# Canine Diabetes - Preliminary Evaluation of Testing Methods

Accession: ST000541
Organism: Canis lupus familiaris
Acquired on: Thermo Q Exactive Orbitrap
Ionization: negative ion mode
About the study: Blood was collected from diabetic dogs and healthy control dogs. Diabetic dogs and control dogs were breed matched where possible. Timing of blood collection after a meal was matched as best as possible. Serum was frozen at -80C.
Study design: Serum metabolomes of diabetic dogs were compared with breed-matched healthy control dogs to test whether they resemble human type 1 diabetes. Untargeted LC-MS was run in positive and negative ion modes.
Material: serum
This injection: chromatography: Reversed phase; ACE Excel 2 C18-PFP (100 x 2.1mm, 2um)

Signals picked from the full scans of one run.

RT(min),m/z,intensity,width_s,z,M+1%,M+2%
11.37,180.8996,1.1e5,83,-,-,-
11.38,258.9156,8.3e4,32,-,-,-
11.39,135.9710,3.6e5,85,-,-,-
11.39,146.9660,1.3e5,31,-,-,-
11.40,433.1864,2.7e5,2,1,27,-
11.40,172.8675,7.0e4,5,-,-,-
11.41,126.8810,7.2e4,7,-,-,-
11.41,400.0986,4.2e5,3,1,20,-
11.41,349.1020,2.4e5,3,1,15,-
11.41,462.0693,1.2e5,2,-,-,-
11.41,238.0773,7.1e4,22,-,-,-
11.41,221.0820,3.6e5,2,1,16,-
11.41,366.0495,1.2e5,2,-,-,-
11.42,394.0818,6.0e5,3,1,21,-
11.42,362.0998,1.8e5,4,-,-,-
11.42,160.8421,4.4e5,7,-,-,-
11.42,410.0535,1.6e5,3,-,-,-
11.42,360.1113,1.5e5,3,-,-,-
11.42,164.8359,1.4e5,6,-,-,-
11.42,832.3331,8.0e4,2,-,-,-
11.42,619.1516,7.0e4,1,-,-,-
11.42,364.0481,6.9e4,2,-,-,-
11.42,838.3524,1.6e5,2,1,53,-
11.42,130.0411,1.5e5,106,-,-,-
11.42,613.2073,1.5e5,2,-,-,-
11.42,157.0520,8.6e4,2,-,-,-
11.42,118.0661,6.8e4,1,-,-,-
11.43,91.0547,5.2e5,2,1,9,-
11.43,310.1295,2.4e5,2,1,19,-
11.43,224.0617,1.5e5,107,-,-,-
11.43,619.2237,1.4e5,2,1,33,-
11.43,391.9933,1.3e5,2,-,-,-
11.43,145.0519,2.2e5,2,-,-,-
11.43,389.9961,1.8e5,2,-,-,-
11.43,163.0628,1.4e5,3,-,-,-
11.43,189.7742,6.8e4,2,-,-,-
11.44,315.1806,2.2e5,2,1,10,-
11.44,111.0200,9.4e4,1,-,-,-
11.44,190.3244,8.5e4,2,-,-,-
11.44,123.9021,6.9e4,1,-,-,-
11.44,877.3623,6.8e4,2,-,-,-
11.45,350.1434,7.8e4,2,-,-,-
11.45,361.0937,5.4e5,2,-,-,-
11.45,142.0660,5.1e5,2,1,11,-
11.45,107.0361,2.9e5,51,-,-,-
11.45,131.0362,1.9e5,6,-,-,-
11.45,108.0202,8.4e4,1,-,-,-
11.46,339.1115,5.7e5,2,1,17,34
11.46,186.0561,4.2e5,2,1,16,-
11.46,349.1400,3.6e5,2,-,-,-
11.46,399.1221,2.0e5,2,1,26,-
11.46,401.1107,1.4e5,2,1,22,-
11.46,130.0657,1.1e5,2,-,-,-
11.46,429.0065,1.1e5,1,-,-,-
11.46,501.0806,8.7e4,2,1,18,-
11.46,691.2309,7.6e4,2,1,37,-
11.46,697.2458,7.3e4,2,1,35,-
11.46,433.0928,4.5e5,2,1,20,-
11.46,363.0906,1.7e5,2,1,24,-
11.46,388.1130,1.2e5,2,-,-,-
11.46,361.1861,6.9e4,2,-,-,-
11.46,439.1095,3.2e5,3,1,28,-
11.46,449.0653,1.4e5,2,1,17,50
11.46,172.8676,8.4e4,22,-,-,-
11.47,170.8709,1.2e5,31,-,-,-
11.48,148.0516,8.8e4,25,-,-,-
11.48,196.0250,8.9e4,63,-,-,-
11.49,197.9631,1.1e5,62,-,-,-
11.50,242.9433,3.7e5,68,-,-,-
11.50,248.9802,2.8e5,2,1,5,-
11.50,335.2227,2.7e5,2,1,21,-
11.50,294.9856,1.2e5,2,-,-,-
11.50,258.9156,9.0e4,98,-,-,-
11.50,170.9442,7.7e4,86,-,-,-
11.51,243.1599,4.0e5,2,1,15,-
11.51,387.2864,1.1e5,2,1,26,-
11.53,146.9386,5.1e5,102,-,-,-
11.53,180.8996,1.1e5,99,-,-,-
11.54,164.9272,3.3e5,63,1,4,33
11.54,178.9489,7.3e4,65,-,-,-
11.55,331.2490,8.8e4,2,1,21,-
11.56,201.1496,7.4e4,4,1,14,-
11.56,513.2450,8.6e4,2,1,24,-
11.58,310.9309,8.7e4,62,-,-,-
11.63,180.1029,2.2e5,2,1,12,-
11.64,251.0923,7.9e4,2,-,-,-
11.64,207.1026,7.1e4,2,1,14,-
11.65,397.2205,3.3e5,4,1,21,4
11.66,253.1444,1.4e5,2,1,19,-
11.66,88.9877,1.6e5,6,-,-,-
11.66,255.1601,1.4e5,3,1,15,-
11.66,365.2098,1.4e5,4,1,21,32
11.70,331.2496,1.0e5,2,1,24,-
11.70,584.3567,2.1e5,4,1,30,8
11.75,445.2960,9.3e4,2,1,28,-
11.76,248.9603,1.8e5,99,-,-,-
11.78,311.1864,1.9e5,2,1,21,-
11.78,193.0868,8.9e4,2,1,10,-
11.81,325.2018,1.1e5,2,1,23,-
11.82,88.9877,1.1e5,9,-,-,-
11.86,180.9730,3.6e5,99,-,-,-
11.86,207.1389,1.6e5,2,1,15,-
11.87,201.9912,1.5e5,4,1,10,34
11.89,331.2490,1.2e5,2,1,17,-
11.91,239.1651,1.3e5,2,1,14,-
11.91,307.1548,1.1e5,2,1,18,-
11.93,102.9566,5.1e5,98,1,2,-
11.94,117.0196,6.8e4,4,-,-,-
11.95,257.1758,2.6e5,2,1,17,-
11.95,240.0877,1.3e5,2,-,-,-
11.96,314.1608,2.5e5,2,1,17,-
11.96,197.0819,7.2e4,2,-,-,-
12.01,309.1706,4.5e5,2,1,18,-
12.03,213.1495,1.1e5,2,1,17,-
12.08,500.2783,1.1e5,4,1,26,-
12.10,236.1416,7.9e4,3,1,16,-
12.10,177.0919,8.2e4,3,1,13,-
12.11,361.1631,4.0e5,2,1,22,-
12.11,236.1055,1.4e5,2,1,13,-
12.11,221.1543,1.3e5,2,1,18,-
12.11,220.1459,6.9e4,2,-,-,-
12.12,329.1523,1.4e5,2,1,19,34
12.12,273.2071,8.0e4,2,1,16,-
12.12,395.2437,7.9e4,2,1,30,-
12.15,92.9278,7.2e4,98,-,-,-
12.17,239.1652,9.0e4,2,1,17,-
12.18,377.1580,8.3e4,2,1,18,-
12.19,207.1389,2.8e5,3,1,15,-
12.20,243.1963,8.5e4,2,1,19,-
12.21,307.1914,1.3e5,2,1,21,-
12.22,90.9332,8.1e4,48,-,-,-
12.23,104.9537,1.9e5,98,-,-,-
12.27,119.9470,1.6e5,63,-,-,-
12.28,287.2226,7.6e4,2,1,14,-
12.30,146.9660,1.7e5,62,-,-,-
12.32,136.8947,1.1e5,74,-,-,-
12.33,435.2962,3.0e5,2,1,26,5
12.33,425.2677,9.6e4,2,1,23,33
12.36,129.9758,2.6e5,64,-,-,-
12.38,512.2993,9.8e4,3,1,27,-
12.42,287.2227,7.5e4,2,1,15,-
12.42,378.2413,2.3e5,2,1,21,-
12.42,309.1707,2.2e5,5,1,19,-
12.42,277.1806,9.6e4,2,1,17,-
12.42,90.9332,9.2e4,18,-,-,-
12.46,475.2336,1.7e5,2,1,31,6
12.46,588.3304,1.7e5,6,-,-,-
12.48,271.1914,9.2e4,2,1,16,-
12.49,92.0250,1.8e5,16,1,4,-
12.51,309.1707,3.9e5,2,1,19,-
12.51,315.2538,7.6e4,2,1,23,-
12.52,92.0066,2.5e5,85,-,-,-
12.52,114.9898,6.9e4,128,-,-,-
12.53,93.0074,1.0e5,172,-,-,-
12.53,437.2404,1.4e5,3,1,26,-
12.53,785.4739,2.5e5,2,1,51,41
12.55,92.0250,1.6e5,1,-,-,-
12.55,586.3149,1.4e5,3,1,36,-
12.55,488.2379,9.2e4,5,1,31,-
12.57,500.2783,1.4e5,4,1,30,26
12.57,191.1077,5.3e5,3,1,13,-
12.58,474.2624,7.1e4,2,1,28,-
12.59,92.0250,1.8e5,8,-,-,-
12.60,90.9332,8.9e4,2,-,-,-
12.61,307.1162,1.0e5,3,1,22,-
12.61,435.2500,1.2e5,2,1,24,-
12.61,197.9630,8.1e4,25,-,-,-
12.61,195.1390,7.3e4,2,1,14,-
12.63,146.9659,1.5e5,26,-,-,-
12.64,538.3148,3.5e5,3,1,27,-
12.64,300.0668,8.2e4,3,1,23,-
12.66,562.3147,4.6e5,3,1,31,-
12.66,215.1650,7.1e4,3,1,17,-
12.68,586.3147,4.7e5,2,1,33,-
12.69,400.9319,9.4e4,7,-,-,-
12.70,315.2538,3.9e5,2,1,21,3
12.72,412.9662,4.9e5,7,1,10,-
12.72,368.9762,2.3e5,8,1,9,-
12.72,269.2121,1.1e5,2,1,16,-
12.72,450.2626,1.9e5,2,1,23,-
12.73,239.1288,1.4e5,2,1,12,-
12.74,92.0250,1.7e5,5,-,-,-
12.76,429.1507,7.2e4,2,1,28,-
12.76,361.1631,6.1e5,2,1,21,3
12.76,329.1522,1.3e5,2,1,24,32
12.76,351.1342,8.4e4,2,1,21,36
12.77,393.1008,1.5e5,2,1,35,-
12.78,383.2415,7.2e4,2,1,21,-
12.80,313.0783,3.9e5,3,1,23,15
12.80,606.3021,1.9e5,3,1,30,7
12.80,528.2852,1.4e5,3,1,29,37
12.82,347.1837,3.5e5,2,1,22,3
12.83,285.2069,1.0e5,3,1,22,-
12.85,92.0250,1.8e5,15,-,-,-
12.88,476.2781,3.7e5,2,1,25,-
12.89,112.9986,1.6e5,15,-,-,-
12.89,90.9332,1.0e5,25,-,-,-
12.89,249.1494,6.8e4,2,1,19,-
12.91,279.1963,2.0e5,2,1,22,-
12.92,544.2676,1.2e5,5,1,28,-
